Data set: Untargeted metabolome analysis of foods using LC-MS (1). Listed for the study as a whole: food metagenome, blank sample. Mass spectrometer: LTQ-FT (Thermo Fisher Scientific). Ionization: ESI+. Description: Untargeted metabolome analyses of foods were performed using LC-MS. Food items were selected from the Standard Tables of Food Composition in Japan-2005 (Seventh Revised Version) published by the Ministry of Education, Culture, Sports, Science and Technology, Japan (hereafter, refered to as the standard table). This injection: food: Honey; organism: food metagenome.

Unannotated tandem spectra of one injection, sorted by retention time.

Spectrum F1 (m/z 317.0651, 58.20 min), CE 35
- 302.0826 (100)
- 303.1682 (5)

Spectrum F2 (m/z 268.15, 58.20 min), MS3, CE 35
- 183.9541 (17)
- 212.0077 (100)
- 252.1799 (20)

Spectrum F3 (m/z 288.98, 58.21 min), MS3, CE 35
- 108.8961 (12)
- 111.0396 (14)
- 144.7725 (35)
- 164.8425 (15)
- 176.9807 (11)
- 199.1211 (9)
- 207.3140 (11)
- 210.8062 (22)
- 223.3847 (18)
- 235.3177 (51)
- 243.3401 (7)
- 247.3003 (7)
- 252.5819 (38)
- 253.3084 (33)
- 271.0186 (100)

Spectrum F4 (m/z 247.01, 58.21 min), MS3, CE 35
- 110.9986 (3)
- 120.9282 (3)
- 135.0014 (14)
- 137.1282 (5)
- 159.1085 (5)
- 163.0356 (36)
- 173.0721 (4)
- 175.0031 (5)
- 177.1925 (3)
- 185.2731 (7)
- 187.0024 (6)
- 189.1145 (15)
- 191.0987 (6)
- 196.1728 (2)
- 201.2240 (59)
- 203.0831 (29)
- 204.3504 (5)
- 205.1895 (19)
- 211.2315 (3)
- 219.1328 (81)
- 229.1506 (100)

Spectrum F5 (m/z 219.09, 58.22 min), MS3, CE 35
- 106.9738 (10)
- 134.9540 (18)
- 158.9716 (100)
- 163.1974 (22)
- 170.9962 (9)
- 173.2585 (64)
- 177.1744 (6)
- 189.0741 (4)
- 191.2381 (21)
- 201.2158 (22)
- 208.4158 (4)

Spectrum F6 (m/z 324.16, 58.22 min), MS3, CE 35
- 185.9032 (4)
- 228.1462 (9)
- 233.9931 (29)
- 240.1865 (8)
- 252.1311 (32)
- 257.9988 (8)
- 263.7904 (16)
- 270.1332 (13)
- 273.9288 (6)
- 280.1616 (25)
- 287.9592 (100)
- 292.7712 (20)
- 305.9533 (48)

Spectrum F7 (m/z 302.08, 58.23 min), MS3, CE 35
- 274.0722 (100)

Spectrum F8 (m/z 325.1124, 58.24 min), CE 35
- 162.9405 (19)
- 211.1267 (5)
- 213.1176 (4)
- 217.0559 (4)
- 228.9758 (3)
- 240.2095 (3)
- 246.9063 (3)
- 253.0244 (10)
- 258.2409 (12)
- 259.0522 (8)
- 268.1935 (54)
- 269.1653 (60)
- 270.9301 (15)
- 279.2367 (2)
- 289.0142 (100)
- 307.1868 (24)

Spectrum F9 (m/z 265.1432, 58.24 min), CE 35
- 169.0131 (2)
- 189.0467 (2)
- 201.0394 (9)
- 203.1157 (9)
- 205.1433 (8)
- 209.0878 (5)
- 219.0598 (33)
- 221.0825 (3)
- 229.1754 (10)
- 247.0281 (100)

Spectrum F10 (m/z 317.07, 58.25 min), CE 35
- 302.0745 (100)
- 303.0861 (3)

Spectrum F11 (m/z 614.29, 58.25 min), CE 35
- 275.3072 (3)
- 420.4086 (66)
- 438.3712 (26)
- 450.3307 (100)
- 468.3098 (61)
- 559.6406 (3)
- 596.2939 (8)

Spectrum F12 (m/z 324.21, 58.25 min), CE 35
- 212.1538 (3)
- 268.1504 (100)
- 306.3223 (3)

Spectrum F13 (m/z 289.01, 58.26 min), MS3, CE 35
- 181.1670 (27)
- 198.5974 (26)
- 252.8239 (100)
- 271.0147 (49)

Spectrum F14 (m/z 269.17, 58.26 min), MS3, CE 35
- 185.0007 (3)
- 212.0288 (23)
- 213.1500 (100)
- 253.1096 (2)

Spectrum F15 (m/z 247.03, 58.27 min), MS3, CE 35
- 134.9902 (42)
- 151.0765 (18)
- 159.2836 (13)
- 160.8640 (7)
- 162.9901 (54)
- 175.5159 (35)
- 177.1298 (20)
- 186.7923 (13)
- 188.9841 (6)
- 200.9900 (100)
- 203.2901 (46)
- 218.6053 (41)
- 219.2431 (54)
- 229.2892 (37)

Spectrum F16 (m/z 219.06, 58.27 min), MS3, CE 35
- 113.1376 (8)
- 130.9809 (16)
- 135.0668 (3)
- 159.0332 (95)
- 161.1580 (33)
- 163.1556 (13)
- 170.7656 (3)
- 173.0988 (100)
- 175.4935 (20)
- 177.1834 (8)
- 191.2308 (26)
- 201.1209 (12)

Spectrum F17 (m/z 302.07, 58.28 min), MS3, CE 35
- 274.0878 (100)
- 275.6713 (5)

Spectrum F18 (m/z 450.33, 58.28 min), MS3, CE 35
- 146.7634 (13)
- 177.1029 (5)
- 203.2056 (51)
- 204.1854 (38)
- 217.3102 (100)
- 218.2253 (10)
- 232.3496 (6)
- 233.1475 (51)
- 234.1919 (80)
- 247.1011 (23)
- 248.0685 (36)
- 274.1639 (23)
- 275.1961 (55)
- 287.4707 (3)
- 305.3484 (12)
- 435.4827 (4)

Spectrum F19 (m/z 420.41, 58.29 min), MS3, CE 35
- 136.9348 (3)
- 147.0869 (24)
- 203.1967 (100)
- 204.1604 (62)
- 217.0644 (85)
- 218.0901 (24)
- 256.9561 (3)
- 275.2116 (84)
- 350.5200 (11)

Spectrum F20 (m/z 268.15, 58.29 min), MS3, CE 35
- 212.1201 (100)
- 252.1395 (8)

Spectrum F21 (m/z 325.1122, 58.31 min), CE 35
- 144.8927 (7)
- 162.8834 (11)
- 206.9477 (2)
- 212.1339 (2)
- 216.9695 (5)
- 247.0602 (6)
- 252.8161 (9)
- 268.1218 (78)
- 269.2138 (37)
- 271.0814 (24)
- 288.9310 (100)
- 307.0319 (24)

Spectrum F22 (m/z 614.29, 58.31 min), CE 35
- 380.1775 (2)
- 400.4091 (2)
- 420.2889 (56)
- 437.3263 (5)
- 438.4003 (15)
- 450.3881 (100)
- 468.3790 (50)
- 494.3721 (5)
- 524.1430 (3)
- 534.1369 (2)
- 595.9295 (4)

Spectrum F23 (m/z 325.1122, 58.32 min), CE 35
- 134.9482 (2)
- 144.8537 (2)
- 163.0320 (3)
- 163.8943 (4)
- 171.0323 (3)
- 213.0503 (4)
- 215.0095 (4)
- 217.9319 (2)
- 233.1701 (2)
- 236.2173 (11)
- 239.1161 (2)
- 242.1011 (2)
- 248.2320 (2)
- 253.8086 (4)
- 259.8140 (8)
- 268.1718 (28)
- 269.2684 (100)
- 270.1161 (18)
- 271.9598 (7)
- 280.1348 (6)
- 285.1026 (10)
- 289.3359 (16)
- 289.9939 (46)
- 308.2614 (31)

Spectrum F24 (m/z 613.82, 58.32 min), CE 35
- 275.2679 (2)
- 380.4166 (3)
- 420.3049 (58)
- 438.4146 (32)
- 450.3038 (100)
- 468.3706 (65)
- 494.3851 (2)
- 582.2175 (5)
- 583.7169 (2)
- 595.2924 (2)
- 596.3143 (3)

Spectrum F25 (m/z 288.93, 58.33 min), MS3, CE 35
- 100.9532 (52)
- 110.8941 (32)
- 160.9878 (15)
- 162.9733 (57)
- 181.1703 (24)
- 193.0691 (87)
- 207.0715 (30)
- 223.1089 (9)
- 231.9550 (32)
- 253.0390 (79)
- 271.0974 (100)

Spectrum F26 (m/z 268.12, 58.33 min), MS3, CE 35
- 212.1735 (100)
- 252.1677 (4)

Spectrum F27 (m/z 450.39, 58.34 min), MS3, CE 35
- 137.2315 (37)
- 203.0351 (13)
- 204.0285 (33)
- 217.1528 (100)
- 218.2517 (86)
- 233.0260 (93)
- 234.3105 (73)
- 247.0182 (69)
- 274.2281 (26)
- 275.2580 (24)
- 305.5461 (7)
- 435.3610 (75)

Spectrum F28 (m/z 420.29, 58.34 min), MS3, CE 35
- 147.0732 (8)
- 203.2859 (88)
- 204.1145 (50)
- 205.2153 (4)
- 217.1857 (96)
- 275.2641 (100)
- 391.2736 (5)

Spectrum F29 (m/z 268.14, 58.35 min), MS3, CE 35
- 212.1479 (100)
- 252.1685 (5)

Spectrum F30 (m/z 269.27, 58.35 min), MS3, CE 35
- 78.9828 (4)
- 166.0611 (3)
- 212.1049 (56)
- 213.3149 (100)
- 253.3968 (3)
